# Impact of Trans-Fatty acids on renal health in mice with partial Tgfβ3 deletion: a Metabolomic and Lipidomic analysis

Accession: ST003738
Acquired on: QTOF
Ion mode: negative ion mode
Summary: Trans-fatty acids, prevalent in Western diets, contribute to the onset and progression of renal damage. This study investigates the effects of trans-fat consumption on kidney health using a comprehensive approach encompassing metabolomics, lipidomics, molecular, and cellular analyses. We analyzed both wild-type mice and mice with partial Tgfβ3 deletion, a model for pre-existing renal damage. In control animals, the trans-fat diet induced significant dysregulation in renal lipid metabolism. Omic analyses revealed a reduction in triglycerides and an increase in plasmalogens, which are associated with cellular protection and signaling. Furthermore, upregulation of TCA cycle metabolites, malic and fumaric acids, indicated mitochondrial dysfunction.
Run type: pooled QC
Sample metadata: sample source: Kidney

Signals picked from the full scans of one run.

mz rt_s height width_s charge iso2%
1100.147 1163 1.2e3 170 - -
670.029 1163 1.1e3 185 - -
447.975 1164 1.8e3 207 - -
514.892 1164 1.1e3 99 - -
818.066 1164 9.7e2 69 - -
1102.142 1165 1.3e3 175 - -
1111.177 1167 1.1e3 169 - -
381.232 1167 1.1e3 120 - -
57.962 1167 9.0e2 14 - -
449.971 1169 1.1e3 197 - -
117.931 1169 1.0e3 41 - -
250.145 1170 9.3e2 70 - -
522.965 1170 9.0e2 30 - -
254.936 1171 2.6e3 199 - -
160.976 1171 1.0e3 15 - -
1104.134 1172 9.0e2 125 - -
374.956 1173 1.6e3 79 - -
1117.140 1175 1.3e3 172 - -
1112.171 1175 1.1e3 147 - -
176.951 1176 1.2e3 120 - -
256.935 1176 1.1e3 181 - -
211.918 1176 9.2e2 14 - -
120.939 1177 9.2e2 27 - -
804.460 1179 2.2e3 11 1 42
794.431 1179 1.9e3 12 1 76
1051.943 1179 1.0e3 333 - -
258.917 1179 9.2e2 33 - -
135.902 1180 2.2e3 13 - -
871.691 1180 1.2e3 31 1 -
255.010 1180 1.2e3 192 - -
814.489 1180 1.0e3 9 - -
180.916 1180 9.1e2 23 - -
110.980 1182 1.5e3 57 - -
135.911 1182 1.2e3 7 - -
1114.145 1183 1.7e3 170 - -
129.868 1184 1.3e3 43 - -
706.635 1184 1.3e3 11 1 -
1004.615 1187 1.8e3 50 - -
780.577 1188 1.4e3 13 1 -
110.980 1188 1.4e3 7 - -
